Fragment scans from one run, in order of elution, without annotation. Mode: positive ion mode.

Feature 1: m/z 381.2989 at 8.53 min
130.9988 [29]
132.9946 [18]
140.9865 [15]
142.9977 [16]
153.0208 [22]
156.9823 [16]
157.0170 [31]
165.0217 [15]
167.0354 [16]
169.0155 [14]
170.9944 [36]
171.0324 [22]
174.9901 [75]
176.9851 [44]
181.0518 [37]
185.0105 [55]
187.0068 [30]
189.0062 [100]
190.9997 [37]
195.0690 [27]
199.0273 [41]
203.0237 [42]

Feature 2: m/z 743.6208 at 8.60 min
95.0839 [8]
123.1175 [6]
168.9808 [7]
184.0773 [19]
244.1038 [7]
381.3005 [15]
382.3008 [8]
435.2489 [8]
439.3811 [14]
440.3977 [7]
461.3632 [13]
465.3938 [7]
493.4205 [7]
506.3768 [7]
521.4695 [13]
543.4430 [14]
545.4592 [7]
549.4915 [8]
603.5334 [23]
605.5398 [17]
606.5434 [9]
743.6188 [100]

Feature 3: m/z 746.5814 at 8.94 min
97.1076 [9]
124.1236 [10]
125.0065 [14]
184.0742 [100]
185.0848 [10]
225.9613 [6]
247.2450 [10]
265.2569 [16]
309.3001 [6]
367.3217 [6]
402.9908 [6]
411.0396 [8]
413.8100 [6]
481.3654 [6]
487.3662 [6]
552.5850 [7]
574.9055 [6]
603.5441 [18]
605.5533 [59]
606.5448 [23]
743.6373 [7]
744.6165 [8]

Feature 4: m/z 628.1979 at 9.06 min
207.0316 [11]
223.0650 [50]
224.0622 [11]
225.0424 [22]
227.0413 [11]
267.0005 [12]
281.0490 [16]
285.0108 [35]
286.0098 [15]
299.0640 [69]
300.0630 [14]
301.0663 [10]
303.0178 [11]
355.0713 [100]
356.0767 [20]
357.0650 [21]
359.0284 [19]
360.0342 [7]
362.0298 [7]
371.0956 [14]
373.0786 [10]
429.0844 [11]

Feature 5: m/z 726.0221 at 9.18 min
99.0830 [62]
140.0649 [41]
161.1462 [56]
178.0574 [45]
183.1743 [42]
339.2826 [42]
365.1028 [70]
366.3093 [52]
389.2485 [100]
447.2941 [88]
505.3371 [64]
540.0061 [40]
558.4288 [44]
562.3576 [45]
563.3708 [60]
621.4439 [69]
626.5186 [45]
679.4359 [71]
699.4651 [46]
723.5779 [47]

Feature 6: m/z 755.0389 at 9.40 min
168.0596 [12]
175.1334 [40]
178.9011 [12]
184.0746 [100]
186.0812 [12]
233.1736 [36]
245.0585 [14]
313.2036 [19]
331.2054 [21]
365.3039 [22]
389.2495 [28]
439.3857 [13]
445.2762 [20]
448.3064 [16]
503.3100 [16]
505.3315 [17]
561.3585 [13]
563.3763 [39]
573.6127 [12]
621.4208 [43]
679.4631 [18]
737.5103 [18]

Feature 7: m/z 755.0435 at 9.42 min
87.0453 [15]
100.0854 [18]
115.0736 [30]
117.0913 [21]
137.1046 [21]
159.1366 [16]
181.1569 [28]
184.0737 [100]
184.1373 [15]
233.1734 [19]
294.8575 [15]
313.2004 [33]
364.3104 [15]
367.3359 [22]
389.2545 [52]
447.2974 [21]
481.1331 [15]
505.3476 [38]
563.3870 [34]
579.2859 [16]
621.4140 [27]
737.5036 [32]

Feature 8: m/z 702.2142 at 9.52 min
167.0543 [10]
223.0642 [41]
224.0676 [13]
225.0429 [25]
267.0004 [9]
281.0529 [17]
285.0095 [35]
299.0644 [57]
300.0614 [14]
303.0190 [12]
341.0185 [9]
342.0193 [9]
355.0728 [100]
356.0711 [45]
357.0711 [17]
359.0285 [52]
360.0334 [30]
371.1014 [22]
373.0855 [17]
429.0926 [14]
430.0902 [10]
445.1210 [11]

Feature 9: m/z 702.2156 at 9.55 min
149.0435 [11]
167.0552 [11]
223.0634 [60]
225.0434 [17]
281.0541 [17]
285.0105 [29]
297.0834 [12]
299.0600 [69]
300.0643 [35]
303.0273 [10]
341.0240 [13]
355.0714 [100]
356.0707 [34]
357.0698 [21]
359.0289 [58]
360.0276 [16]
371.1051 [30]
373.0847 [21]
374.0829 [11]
429.0817 [26]
430.0911 [13]
699.4427 [11]

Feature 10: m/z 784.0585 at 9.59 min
146.9810 [4]
175.1297 [4]
184.0737 [100]
185.0742 [4]
389.2459 [5]
447.2958 [3]
505.3394 [5]
506.3418 [3]
563.3759 [6]
601.5155 [8]
603.5323 [8]
621.4231 [4]
679.4609 [3]
737.5038 [4]

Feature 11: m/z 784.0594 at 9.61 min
117.0946 [5]
175.1329 [5]
184.0727 [100]
185.0745 [3]
233.1698 [5]
331.2126 [5]
332.2120 [3]
387.2420 [3]
389.2521 [7]
447.2907 [6]
505.3290 [7]
561.3625 [3]
563.3724 [6]
601.5181 [5]
603.5294 [5]
621.4144 [4]
679.4623 [3]

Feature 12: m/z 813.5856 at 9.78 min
97.0669 [7]
107.0871 [8]
117.0902 [17]
175.1365 [10]
176.1400 [7]
184.0736 [100]
233.1742 [21]
274.1886 [8]
331.2194 [12]
355.1980 [6]
372.2458 [7]
389.2497 [25]
426.3068 [6]
447.2886 [12]
503.3278 [6]
563.3785 [31]
621.4124 [10]
628.5627 [7]
647.3994 [6]
735.4955 [6]
737.5085 [13]
795.5362 [9]

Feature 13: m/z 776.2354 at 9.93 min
167.0558 [18]
184.0763 [8]
223.0666 [31]
225.0462 [22]
267.0009 [8]
281.0521 [12]
285.0092 [35]
297.0773 [8]
299.0638 [73]
304.0234 [8]
341.0181 [19]
355.0688 [100]
356.0728 [42]
357.0754 [13]
359.0273 [37]
360.0297 [12]
361.0414 [10]
371.0990 [25]
372.0988 [10]
373.0794 [8]
429.0883 [24]
430.0894 [13]

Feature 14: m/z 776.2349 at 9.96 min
167.0548 [16]
223.0646 [48]
225.0459 [13]
266.9986 [10]
281.0516 [20]
285.0102 [31]
297.0824 [15]
299.0629 [74]
300.0667 [14]
341.0218 [18]
355.0701 [100]
356.0713 [32]
357.0726 [27]
359.0302 [57]
360.0317 [18]
361.0261 [11]
371.1018 [41]
372.1017 [21]
373.0821 [11]
429.0895 [22]
430.0880 [14]
503.1040 [12]

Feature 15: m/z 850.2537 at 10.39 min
223.0627 [28]
225.0428 [17]
239.0972 [8]
268.9783 [9]
281.0527 [12]
285.0091 [21]
299.0621 [64]
303.0230 [8]
355.0713 [100]
356.0723 [30]
357.0657 [8]
357.0907 [8]
359.0328 [57]
360.0279 [24]
361.0257 [11]
371.1028 [48]
372.1123 [8]
373.1018 [11]
429.0862 [28]
430.0851 [9]
445.1199 [15]
447.1075 [7]

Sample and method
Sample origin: Homo sapiens
MS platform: maXis
Material: breast milk
Method: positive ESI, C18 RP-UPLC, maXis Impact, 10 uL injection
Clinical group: healthy
Extract: methanol-water (4:1)
